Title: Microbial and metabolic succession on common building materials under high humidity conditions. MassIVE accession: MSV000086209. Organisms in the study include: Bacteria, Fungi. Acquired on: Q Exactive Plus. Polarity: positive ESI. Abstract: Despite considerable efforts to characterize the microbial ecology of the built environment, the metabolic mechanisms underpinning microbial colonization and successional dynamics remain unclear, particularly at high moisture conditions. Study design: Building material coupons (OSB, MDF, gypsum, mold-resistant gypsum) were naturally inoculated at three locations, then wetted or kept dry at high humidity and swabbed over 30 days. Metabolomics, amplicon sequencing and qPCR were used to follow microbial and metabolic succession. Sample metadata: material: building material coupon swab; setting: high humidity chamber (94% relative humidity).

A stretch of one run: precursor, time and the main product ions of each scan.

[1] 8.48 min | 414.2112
	mz: 333.132, int: 100
	mz: 259.132, int: 33
	mz: 351.142, int: 32
	mz: 287.127, int: 16
	mz: 334.135, int: 14
	mz: 261.148, int: 14
	mz: 243.137, int: 12
	mz: 231.138, int: 11
	mz: 215.143, int: 9
	mz: 241.122, int: 7
	mz: 217.085, int: 7
	mz: 217.141, int: 6
	mz: 216.137, int: 6
	mz: 199.130, int: 5
	mz: 352.145, int: 5
	mz: 173.096, int: 5
	mz: 285.203, int: 4
	mz: 357.197, int: 4
	mz: 213.126, int: 4
	mz: 305.138, int: 4
	mz: 260.136, int: 4
	mz: 271.132, int: 4
	mz: 269.116, int: 4
	mz: 277.142, int: 3
	mz: 198.127, int: 3
	mz: 189.091, int: 3
	mz: 219.101, int: 3
	mz: 187.148, int: 2
	mz: 233.153, int: 2
	mz: 288.130, int: 2
	mz: 203.070, int: 2

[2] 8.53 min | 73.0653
	mz: 73.065, int: 100
	mz: 55.055, int: 20
	mz: 56.050, int: 14
	mz: 66.637, int: 9

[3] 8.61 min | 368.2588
	mz: 254.092, int: 100
	mz: 324.325, int: 69
	mz: 266.090, int: 38
	mz: 255.095, int: 27
	mz: 215.143, int: 10
	mz: 69.070, int: 9
	mz: 368.257, int: 9
	mz: 256.108, int: 8
	mz: 226.098, int: 8
	mz: 335.131, int: 6
	mz: 183.229, int: 6
	mz: 138.879, int: 5
	mz: 61.993, int: 4
	mz: 60.072, int: 4

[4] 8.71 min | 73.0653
	mz: 73.065, int: 100
	mz: 56.050, int: 28
	mz: 50.637, int: 15
	mz: 60.260, int: 15
	mz: 55.055, int: 13
	mz: 64.120, int: 13
	mz: 65.937, int: 12
	mz: 57.352, int: 12
	mz: 63.172, int: 12

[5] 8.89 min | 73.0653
	mz: 73.065, int: 100
	mz: 70.232, int: 22
	mz: 66.026, int: 19

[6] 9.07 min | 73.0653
	mz: 73.065, int: 100
	mz: 55.055, int: 15
	mz: 70.440, int: 15
	mz: 55.473, int: 14
	mz: 68.131, int: 14
	mz: 71.429, int: 13
	mz: 54.047, int: 13

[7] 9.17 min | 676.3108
	mz: 121.065, int: 100
	mz: 355.164, int: 27
	mz: 199.086, int: 22
	mz: 337.153, int: 10
	mz: 147.080, int: 8
	mz: 353.185, int: 8
	mz: 160.075, int: 7
	mz: 215.117, int: 6
	mz: 321.158, int: 5
	mz: 294.148, int: 5
	mz: 450.155, int: 5
	mz: 335.174, int: 4
	mz: 122.068, int: 3
	mz: 356.167, int: 3
	mz: 213.102, int: 3
	mz: 186.091, int: 2

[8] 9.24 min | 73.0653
	mz: 73.065, int: 100
	mz: 55.055, int: 16
	mz: 56.050, int: 16
	mz: 57.698, int: 10
	mz: 56.499, int: 9

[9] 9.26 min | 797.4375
	mz: 266.092, int: 100
	mz: 324.169, int: 98
	mz: 256.107, int: 78
	mz: 320.138, int: 77
	mz: 338.148, int: 52
	mz: 268.107, int: 46
	mz: 336.169, int: 37
	mz: 334.153, int: 28
	mz: 323.161, int: 25
	mz: 69.070, int: 14
	mz: 350.148, int: 12
	mz: 255.100, int: 8
	mz: 267.096, int: 8
	mz: 325.173, int: 8
	mz: 321.141, int: 7
	mz: 278.092, int: 6
	mz: 388.201, int: 6
	mz: 332.138, int: 5
	mz: 257.111, int: 5
	mz: 322.153, int: 4
	mz: 234.092, int: 4
	mz: 392.232, int: 4
	mz: 339.152, int: 4
	mz: 292.145, int: 4
	mz: 269.112, int: 4
	mz: 337.141, int: 3
	mz: 254.093, int: 3
	mz: 293.129, int: 3
	mz: 337.173, int: 3
	mz: 319.131, int: 3
	mz: 280.108, int: 2

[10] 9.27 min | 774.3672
	mz: 333.132, int: 100
	mz: 351.142, int: 37
	mz: 259.132, int: 13
	mz: 334.135, int: 8
	mz: 287.127, int: 5
	mz: 261.148, int: 4
	mz: 352.147, int: 4
	mz: 198.127, int: 3
	mz: 243.138, int: 3
	mz: 231.138, int: 3
	mz: 215.143, int: 3
	mz: 217.085, int: 2

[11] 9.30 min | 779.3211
	mz: 401.156, int: 100
	mz: 121.065, int: 74
	mz: 357.179, int: 24
	mz: 402.161, int: 7
	mz: 355.114, int: 6
	mz: 323.175, int: 6
	mz: 160.076, int: 6
	mz: 358.183, int: 5
	mz: 294.149, int: 2
	mz: 176.107, int: 2
	mz: 162.091, int: 2
	mz: 147.080, int: 2
	mz: 341.185, int: 2

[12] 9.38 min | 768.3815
	mz: 254.092, int: 100
	mz: 322.153, int: 91
	mz: 266.092, int: 60
	mz: 334.153, int: 45
	mz: 321.145, int: 23
	mz: 69.070, int: 19
	mz: 323.158, int: 9
	mz: 255.096, int: 8
	mz: 253.084, int: 8
	mz: 267.095, int: 5
	mz: 335.158, int: 5
	mz: 390.218, int: 2
